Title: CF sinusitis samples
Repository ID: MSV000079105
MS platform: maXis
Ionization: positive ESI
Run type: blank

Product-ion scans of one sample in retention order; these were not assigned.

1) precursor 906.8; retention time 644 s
  159.0/44
  160.0/25
  209.1/24
  216.9/25
  227.0/99
  279.1/29
  294.9/21
  336.9/27
  362.9/69
  363.9/27
  412.9/22
  430.9/100
  431.9/46
  446.0/21
  498.9/63
  499.9/25
  500.9/23
  502.9/21
  566.9/70
  634.9/25
  634.9/22
  634.9/29
  647.6/25
  648.6/25
  702.9/32
  709.7/26
  872.8/25
  896.8/23

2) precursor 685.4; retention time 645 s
  136.1/26
  137.1/20
  150.1/36
  152.0/20
  159.0/51
  175.0/28
  181.1/20
  182.2/30
  201.0/27
  227.0/22
  230.9/28
  283.1/31
  298.9/23
  349.0/20
  362.9/21
  411.2/28
  414.8/22
  430.9/21
  436.2/20
  438.9/25
  465.2/28
  551.3/26
  556.8/26
  575.1/22
  597.3/24
  638.8/21
  683.7/20
  685.4/100

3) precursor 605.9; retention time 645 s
  130.0/21
  159.0/36
  201.0/23
  227.0/44
  252.1/25
  266.0/58
  268.9/19
  276.1/22
  294.9/21
  305.0/22
  336.9/100
  338.4/17
  384.9/18
  397.1/17
  401.9/18
  404.9/31
  421.9/18
  449.9/29
  459.2/21
  469.9/22
  469.9/26
  560.8/21
  572.6/21
  602.6/33
  602.9/22
  603.4/21
  603.9/19
  604.3/28

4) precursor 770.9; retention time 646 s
  108.1/6
  159.0/15
  184.1/6
  192.2/7
  198.0/7
  227.0/100
  228.0/7
  229.0/7
  255.0/9
  294.7/7
  294.9/22
  301.1/7
  338.9/8
  362.9/29
  377.0/6
  392.9/9
  430.9/34
  431.9/8
  432.9/6
  489.9/7
  498.9/7
  517.9/10
  549.8/7
  562.9/7
  563.5/8
  642.2/7
  649.6/8
  770.6/7

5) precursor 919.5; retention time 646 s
  91.7/7
  159.0/20
  201.0/8
  227.0/100
  227.0/8
  228.0/7
  235.1/7
  294.1/8
  294.9/10
  295.1/6
  296.0/9
  378.9/7
  379.9/8
  430.9/9
  437.2/6
  511.9/6
  540.9/7
  544.2/7
  556.8/7
  602.9/8
  624.8/7
  648.6/10
  690.8/6
  692.8/7
  697.8/7
  737.9/8
  762.8/7
  896.8/12

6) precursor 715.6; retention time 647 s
  159.0/5
  198.0/5
  227.0/13
  242.9/5
  266.0/7
  329.2/7
  329.3/5
  379.2/6
  398.9/7
  404.3/5
  405.3/5
  444.3/5
  446.9/10
  502.9/5
  532.9/5
  534.9/5
  647.5/6
  647.6/100
  648.5/5
  648.6/41
  649.6/6
  650.4/6
  650.6/6
  653.3/5
  663.9/5
  667.6/5
  712.5/6
  715.9/5

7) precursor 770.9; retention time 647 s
  108.0/9
  122.1/8
  123.0/9
  137.1/9
  159.0/24
  184.1/7
  227.0/100
  229.0/9
  261.2/7
  266.0/11
  284.9/7
  294.9/25
  309.2/7
  355.9/8
  359.1/8
  362.9/53
  430.9/34
  431.0/8
  431.9/8
  437.2/7
  456.0/7
  569.4/7
  585.6/8
  596.9/9
  647.6/11
  648.6/8
  767.8/9
  768.8/7

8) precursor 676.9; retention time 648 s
  123.0/18
  130.0/13
  159.0/23
  198.0/16
  200.0/15
  201.0/100
  227.0/26
  228.0/12
  266.0/38
  269.0/20
  271.0/13
  310.9/15
  336.9/15
  343.2/14
  362.9/37
  363.2/11
  390.9/15
  403.5/12
  404.9/15
  424.9/10
  465.3/14
  502.9/11
  515.9/10
  526.9/13
  538.8/14
  670.8/10
  674.4/11
  676.8/12

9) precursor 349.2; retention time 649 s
  112.1/6
  120.1/23
  156.8/2
  177.1/16
  316.2/8
  342.1/10
  349.2/100
  349.3/5
  349.5/7

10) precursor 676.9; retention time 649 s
  130.0/29
  159.0/26
  184.9/23
  198.0/48
  201.0/100
  202.0/28
  217.9/29
  227.0/52
  227.0/32
  253.1/19
  261.1/26
  266.0/52
  268.9/29
  271.0/45
  294.9/23
  336.9/78
  351.2/25
  367.9/26
  378.9/21
  393.2/26
  404.9/20
  416.9/23
  426.9/21
  466.9/22
  471.4/20
  488.8/19
  627.8/19
  677.1/26

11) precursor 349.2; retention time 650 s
  144.9/22
  164.9/14
  263.1/28
  305.2/12
  309.2/14
  333.2/20
  349.2/100
  349.4/6

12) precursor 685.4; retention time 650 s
  135.0/29
  150.0/28
  150.1/43
  159.0/23
  216.9/33
  218.1/24
  227.0/49
  249.2/25
  281.0/28
  291.1/23
  344.0/22
  362.9/24
  434.9/29
  472.9/20
  474.9/25
  476.8/37
  480.5/24
  491.3/35
  502.9/21
  519.9/25
  571.3/24
  630.8/21
  648.9/22
  683.4/39
  683.5/20
  683.6/26
  685.3/20
  685.4/100

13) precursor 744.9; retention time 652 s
  104.1/19
  107.0/16
  150.1/17
  159.0/31
  201.0/34
  227.0/69
  242.9/16
  266.0/58
  271.0/15
  301.2/15
  336.9/100
  362.9/18
  401.9/27
  404.9/25
  405.9/15
  454.9/19
  462.9/14
  465.2/14
  469.9/15
  473.3/17
  473.9/15
  512.3/18
  530.4/16
  567.3/15
  633.3/14
  702.2/15
  709.0/27
  729.1/14

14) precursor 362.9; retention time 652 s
  91.0/98
  124.0/28
  159.0/75
  159.2/10
  160.0/22
  212.0/32
  226.9/20
  227.1/24
  230.1/26
  233.1/21
  241.9/10
  243.1/30
  276.2/24
  300.9/16
  350.2/30
  361.2/22
  362.5/7
  362.9/16
  363.2/21
  363.2/100
  363.3/20

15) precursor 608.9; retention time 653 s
  111.1/7
  130.0/9
  135.0/18
  156.1/6
  201.0/100
  203.0/9
  221.2/12
  227.0/26
  242.9/6
  251.1/9
  265.1/9
  266.0/14
  268.9/9
  270.0/8
  271.0/14
  277.1/8
  284.3/8
  285.3/6
  324.2/8
  447.9/6
  472.8/8
  484.9/6
  524.6/7
  527.9/7
  540.4/7
  572.8/6
  575.4/9
  605.4/6

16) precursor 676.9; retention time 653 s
  135.0/15
  159.0/19
  174.9/23
  191.1/20
  201.0/100
  202.0/22
  227.0/46
  266.0/37
  269.0/18
  271.0/28
  272.0/21
  295.0/15
  336.9/25
  337.1/17
  362.9/16
  403.3/22
  404.9/23
  412.8/14
  431.9/16
  437.2/14
  452.9/14
  514.9/15
  522.3/16
  548.8/18
  556.8/17
  570.4/15
  638.8/16
  674.8/18

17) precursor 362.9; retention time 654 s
  91.0/28
  123.0/13
  159.0/100
  159.3/7
  160.4/5
  202.0/16
  220.1/18
  221.1/16
  227.0/33
  242.1/14
  323.1/9
  344.2/8
  361.2/14
  361.2/10
  363.2/13
  363.2/58

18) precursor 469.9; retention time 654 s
  130.0/100
  133.0/29
  135.0/28
  154.1/26
  159.0/89
  198.0/26
  201.0/38
  266.1/23
  267.1/21
  282.3/28
  331.3/19
  357.2/9
  401.3/15
  429.2/30
  429.3/12
  455.3/13
  470.3/19

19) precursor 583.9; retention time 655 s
  159.0/73
  163.1/35
  201.0/54
  227.0/100
  242.9/45
  243.9/96
  247.1/40
  255.3/42
  259.3/34
  292.3/36
  305.1/38
  310.0/65
  311.9/45
  351.2/50
  362.9/44
  376.9/43
  378.9/32
  379.9/31
  381.0/31
  447.0/38
  448.9/33
  480.8/35
  489.8/32
  529.1/35
  581.3/40
  582.3/53
  582.4/40
  583.6/34

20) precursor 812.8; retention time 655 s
  135.0/17
  135.1/18
  150.1/100
  151.1/34
  159.0/34
  227.0/50
  266.0/14
  271.0/21
  362.9/28
  363.9/17
  401.9/31
  404.9/24
  405.9/17
  430.9/18
  469.9/15
  474.9/22
  491.9/16
  498.9/25
  542.9/15
  570.9/15
  608.9/15
  608.9/17
  670.3/22
  674.8/16
  676.9/16
  697.8/18
  744.9/15
  810.5/15

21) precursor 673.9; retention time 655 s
  130.0/36
  137.1/24
  159.0/21
  198.0/27
  201.0/100
  201.0/23
  227.0/71
  235.1/22
  266.0/77
  267.0/26
  269.0/21
  295.0/27
  310.9/20
  333.9/20
  336.9/65
  337.9/30
  404.9/53
  405.2/21
  459.4/28
  466.2/27
  472.1/24
  515.0/22
  517.5/25
  599.9/21
  670.6/24
  671.5/22
  671.6/21
  673.9/22

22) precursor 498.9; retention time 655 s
  91.0/14
  108.0/9
  141.0/7
  156.9/7
  159.0/100
  160.0/22
  201.0/7
  226.3/6
  227.0/75
  227.5/6
  228.0/5
  230.9/12
  241.2/8
  254.3/8
  258.3/5
  271.3/8
  283.1/5
  298.9/6
  320.9/6
  363.2/10
  367.9/5
  413.2/7
  439.3/7
  461.2/7
  496.6/10
  498.9/8
  499.2/5
  499.3/7

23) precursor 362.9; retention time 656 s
  91.0/19
  105.0/15
  159.0/100
  160.0/17
  227.0/58
  227.0/13
  228.0/12
  228.0/27
  230.1/18
  233.1/20
  234.1/23
  241.2/20
  291.4/7
  347.4/11
  360.3/11
  363.3/23

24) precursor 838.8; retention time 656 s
  91.0/18
  135.0/13
  159.0/29
  177.0/10
  227.0/100
  228.0/13
  242.9/11
  266.0/16
  294.9/17
  295.9/11
  354.9/11
  362.9/63
  363.9/12
  427.1/9
  430.9/89
  431.9/12
  432.9/11
  450.1/11
  498.9/39
  546.2/10
  547.5/11
  566.9/14
  566.9/34
  566.9/10
  567.9/10
  706.8/10
  776.6/10
  813.8/10

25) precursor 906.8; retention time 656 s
  135.0/14
  216.9/17
  227.0/49
  294.9/21
  311.9/14
  329.3/19
  362.9/59
  430.9/72
  431.9/16
  455.2/13
  479.3/16
  498.9/80
  499.9/36
  501.9/20
  556.9/13
  564.0/17
  566.9/100
  568.9/14
  570.9/13
  634.9/13
  634.9/15
  647.5/26
  690.3/15
  705.8/17
  739.7/17
  805.2/16
  835.6/14
  904.8/13

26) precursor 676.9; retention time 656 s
  135.0/49
  159.0/34
  191.0/21
  201.0/88
  202.0/22
  227.0/52
  242.9/19
  256.0/27
  266.0/34
  267.1/21
  268.9/21
  271.0/66
  295.1/31
  312.9/21
  336.9/100
  339.0/20
  349.3/21
  352.2/20
  366.9/22
  404.9/20
  454.4/20
  515.9/21
  540.8/21
  612.9/23
  616.6/21
  670.9/31
  672.8/21
  674.0/21

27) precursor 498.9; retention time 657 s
  91.0/10
  132.1/8
  156.1/7
  159.0/100
  160.0/16
  161.2/7
  198.2/11
  217.1/7
  227.0/73
  228.0/10
  230.9/7
  230.9/10
  270.1/11
  292.0/9
  295.0/9
  295.2/8
  298.9/10
  299.9/9
  308.3/8
  333.1/12
  390.9/12
  411.2/8
  495.6/13
  496.3/10
  496.3/16
  496.6/7
  498.5/9
  498.6/11

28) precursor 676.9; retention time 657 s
  159.0/46
  160.0/17
  161.2/14
  201.0/100
  202.0/20
  222.2/14
  227.0/39
  250.9/15
  252.9/16
  266.0/48
  267.0/13
  271.0/24
  298.9/14
  327.1/15
  330.2/14
  336.9/70
  362.9/22
  370.3/14
  375.9/16
  381.3/17
  404.9/14
  435.3/14
  440.1/17
  493.0/17
  544.9/17
  607.8/14
  624.8/15
  625.8/14

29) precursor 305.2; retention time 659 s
  72.2/9
  91.1/77
  137.1/47
  212.2/100
  213.2/31
  243.2/22
  244.8/34
  290.2/27
  298.7/18
  300.6/19
  305.2/75
  305.3/34

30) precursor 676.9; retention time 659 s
  159.0/23
  201.0/45
  216.9/23
  227.0/100
  265.5/26
  266.0/65
  269.0/25
  271.0/41
  317.2/24
  334.0/37
  335.1/23
  336.9/52
  339.0/27
  347.3/27
  369.2/27
  401.9/24
  404.9/61
  405.9/22
  462.3/22
  469.9/26
  472.9/79
  474.9/28
  503.1/25
  534.9/26
  541.9/26
  589.2/23
  608.9/25
  630.7/26

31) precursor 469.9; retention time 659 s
  129.9/19
  130.0/92
  159.0/51
  160.0/33
  183.2/33
  187.1/65
  189.0/65
  198.0/51
  199.0/45
  201.0/100
  215.1/40
  226.9/49
  259.1/46
  262.9/79
  287.1/46
  295.2/43
  301.2/19
  312.9/60
  348.9/35
  352.9/42
  372.3/6
  383.1/47
  402.1/29
  436.2/43
  467.4/53

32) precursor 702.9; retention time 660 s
  130.0/5
  159.0/9
  212.1/4
  223.1/5
  227.0/100
  228.0/6
  232.9/4
  294.9/16
  309.2/5
  330.9/4
  333.2/4
  360.3/5
  362.9/37
  363.9/4
  364.9/4
  420.9/6
  430.9/15
  437.2/4
  459.4/4
  498.9/4
  525.8/6
  565.4/4
  598.5/5
  647.6/5
  650.8/4
  670.9/6
  699.7/5
  700.5/4

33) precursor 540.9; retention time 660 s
  130.0/18
  135.0/30
  141.5/22
  150.1/25
  159.0/21
  198.0/25
  201.0/100
  201.0/18
  226.1/17
  227.0/36
  240.3/22
  254.3/19
  261.1/17
  271.0/28
  282.3/28
  282.6/19
  296.3/17
  297.2/21
  299.1/16
  337.2/17
  402.2/17
  407.2/16
  411.3/23
  436.3/18
  472.3/19
  538.3/16
  538.5/19
  538.6/18

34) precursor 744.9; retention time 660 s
  159.0/34
  174.9/26
  227.0/100
  240.0/28
  271.0/31
  339.0/23
  339.9/27
  352.9/26
  362.9/23
  401.9/43
  404.9/35
  430.9/37
  437.9/25
  469.9/64
  472.9/81
  474.9/38
  475.9/27
  498.9/23
  510.6/23
  537.9/23
  540.9/47
  542.2/25
  587.2/26
  591.8/24
  609.3/27
  612.8/29
  741.8/25
  742.8/27

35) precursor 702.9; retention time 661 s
  159.0/4
  160.0/3
  183.0/3
  184.1/4
  227.0/100
  228.0/8
  229.0/3
  262.9/4
  294.9/19
  303.0/4
  308.9/3
  311.3/4
  327.0/3
  336.9/3
  362.9/28
  363.9/4
  371.2/4
  375.9/3
  430.9/6
  432.9/3
  434.9/5
  528.9/3
  543.5/3
  606.6/3
  624.8/3
  647.8/3
  678.4/5
  700.7/3

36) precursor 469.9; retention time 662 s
  75.9/4
  91.0/36
  123.0/38
  130.0/100
  132.0/31
  133.0/65
  135.0/43
  139.8/8
  159.0/32
  198.0/32
  199.0/28
  201.0/98
  227.0/55
  229.1/27
  231.9/20
  235.1/25
  235.1/31
  259.1/36
  337.0/23
  338.8/24
  399.3/19
  401.3/27
  467.3/32
  470.3/22

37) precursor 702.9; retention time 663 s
  135.0/4
  150.9/4
  159.0/12
  184.1/10
  227.0/100
  227.0/4
  228.0/7
  229.0/5
  266.0/4
  294.9/16
  339.3/4
  362.9/37
  364.9/3
  374.0/4
  395.0/4
  430.9/12
  431.9/4
  437.2/4
  446.9/5
  474.9/5
  537.5/4
  566.8/4
  590.8/4
  619.5/5
  634.9/6
  670.9/4
  699.5/5
  700.7/4

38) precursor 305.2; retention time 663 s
  53.8/24
  91.1/62
  120.1/53
  130.0/47
  212.2/38
  213.2/69
  264.2/36
  275.2/29
  305.2/100

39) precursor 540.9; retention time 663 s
  130.0/17
  135.0/33
  159.0/26
  198.0/13
  201.0/100
  227.0/44
  266.0/39
  267.0/13
  269.0/16
  269.0/23
  270.0/13
  271.0/35
  272.0/18
  283.3/14
  291.1/17
  336.9/45
  339.0/13
  379.9/14
  404.9/15
  441.3/15
  486.2/15
  492.6/15
  499.2/12
  538.6/28
  538.6/16
  540.5/12
  540.8/14
  541.1/14

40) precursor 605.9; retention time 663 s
  130.0/28
  141.0/17
  159.0/23
  198.0/19
  199.0/19
  201.0/100
  227.0/34
  228.0/21
  239.1/19
  266.0/33
  267.0/15
  268.0/23
  284.3/22
  294.9/17
  310.9/24
  340.9/17
  383.9/30
  420.8/20
  420.9/20
  430.9/20
  437.2/23
  444.1/20
  527.8/17
  538.4/16
  558.3/24
  586.5/24
  604.3/43
  604.4/16

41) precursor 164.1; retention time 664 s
  91.1/10
  93.1/10
  105.1/10
  107.1/10
  117.1/10
  119.1/6
  120.1/18
  120.5/3
  121.1/17
  130.1/11
  134.1/94
  135.0/3
  135.1/10
  135.1/100
  136.1/27
  139.1/5
  143.5/4
  146.1/7
  147.1/5
  148.1/14
  149.1/26
  150.1/12
  150.1/14
  164.1/17

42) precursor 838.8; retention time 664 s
  159.0/19
  201.0/9
  208.0/10
  227.0/91
  243.9/8
  266.0/10
  294.9/17
  362.9/66
  363.9/13
  364.9/16
  373.0/9
  401.9/13
  430.9/100
  431.9/8
  432.9/10
  434.0/10
  498.9/26
  499.9/13
  566.9/30
  627.5/9
  641.1/8
  657.8/10
  658.9/9
  675.7/11
  715.9/11
  718.9/9
  750.9/11
  770.9/8

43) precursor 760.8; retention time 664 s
  159.0/26
  184.1/50
  227.0/100
  242.9/44
  325.1/26
  352.9/30
  354.9/31
  354.9/26
  359.2/26
  407.0/38
  420.9/62
  421.9/29
  430.9/32
  446.9/32
  472.9/38
  474.9/31
  475.1/36
  488.9/37
  498.9/28
  556.9/42
  558.8/25
  608.9/29
  620.5/27
  622.6/31
  670.3/36
  758.5/45
  758.6/42
  758.9/35

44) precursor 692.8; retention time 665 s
  150.1/63
  159.0/100
  175.0/33
  184.1/33
  205.1/43
  216.9/73
  218.9/34
  227.0/70
  266.0/32
  271.0/42
  294.9/42
  308.9/33
  352.9/73
  354.9/55
  362.9/50
  420.9/36
  422.9/34
  423.2/27
  434.9/59
  489.0/29
  503.4/32
  587.0/27
  620.5/29
  621.5/30
  622.5/32
  690.5/27
  691.3/31
  692.8/28

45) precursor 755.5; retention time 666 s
  86.2/14
  150.1/28
  159.0/21
  184.1/60
  227.0/24
  240.0/14
  262.9/16
  265.1/14
  266.0/13
  298.9/16
  337.0/21
  362.9/16
  386.2/18
  399.2/16
  464.9/15
  467.9/16
  472.9/18
  509.8/15
  619.5/100
  620.5/70
  621.5/22
  698.5/19
  710.4/16
  711.4/15
  711.4/35
  711.9/14
  712.4/17
  743.8/14

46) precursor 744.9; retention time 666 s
  193.1/19
  227.0/100
  317.2/22
  336.9/38
  339.0/19
  362.9/38
  380.9/24
  401.9/35
  404.9/34
  407.0/36
  408.0/21
  430.9/19
  431.9/20
  432.9/19
  469.9/20
  472.9/59
  498.9/21
  537.9/19
  538.3/19
  556.8/22
  569.5/21
  608.9/43
  610.9/35
  619.5/37
  669.8/24
  675.6/22
  686.5/21
  701.8/24

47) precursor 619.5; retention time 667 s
  150.1/11
  201.0/9
  227.0/15
  249.2/8
  251.1/8
  266.0/10
  281.9/10
  283.3/9
  298.9/12
  308.9/9
  312.0/10
  321.0/10
  378.9/9
  430.9/18
  442.9/9
  470.8/8
  475.3/9
  517.5/8
  522.8/9
  602.5/9
  617.1/14
  617.4/10
  617.4/9
  617.5/11
  617.5/12
  619.1/8
  619.4/11
  619.5/100

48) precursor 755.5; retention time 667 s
  115.1/10
  130.0/9
  159.0/11
  170.9/10
  180.1/11
  184.1/36
  214.1/9
  227.0/27
  281.0/10
  315.0/9
  354.9/13
  363.0/10
  365.3/11
  378.9/12
  411.9/9
  433.9/9
  434.9/11
  472.9/9
  482.0/10
  532.7/11
  557.2/12
  619.5/100
  620.5/44
  621.5/12
  711.4/14
  712.4/11
  715.8/10
  755.8/9

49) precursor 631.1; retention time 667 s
  91.0/9
  159.0/38
  159.4/9
  211.1/9
  227.0/100
  229.4/11
  230.9/9
  271.0/9
  272.0/13
  294.9/16
  336.9/10
  357.2/10
  358.2/9
  362.9/12
  363.0/15
  404.9/10
  454.8/11
  488.9/11
  555.4/9
  560.8/9
  567.4/12
  569.3/9
  600.4/14
  612.8/12
  629.6/9
  631.1/9
  631.4/15
  631.5/9

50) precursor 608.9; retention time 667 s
  66.2/22
  91.0/13
  130.0/9
  135.0/9
  147.1/7
  149.1/9
  159.0/8
  192.0/9
  201.0/100
  203.0/11
  222.0/10
  227.0/48
  228.0/9
  241.1/8
  266.0/9
  268.3/8
  269.0/10
  271.0/12
  281.1/9
  282.3/8
  299.1/7
  321.0/8
  336.9/8
  402.0/10
  416.0/11
  419.0/13
  578.8/8
  608.9/8

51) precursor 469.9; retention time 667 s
  130.0/100
  130.0/5
  133.0/24
  136.7/19
  137.1/19
  159.0/34
  159.0/19
  198.0/15
  199.0/23
  201.0/21
  237.1/27
  259.5/5
  262.9/24
  266.0/56
  267.0/12
  279.0/2
  281.9/20
  295.1/8
  408.3/14
  410.2/14
  467.5/16
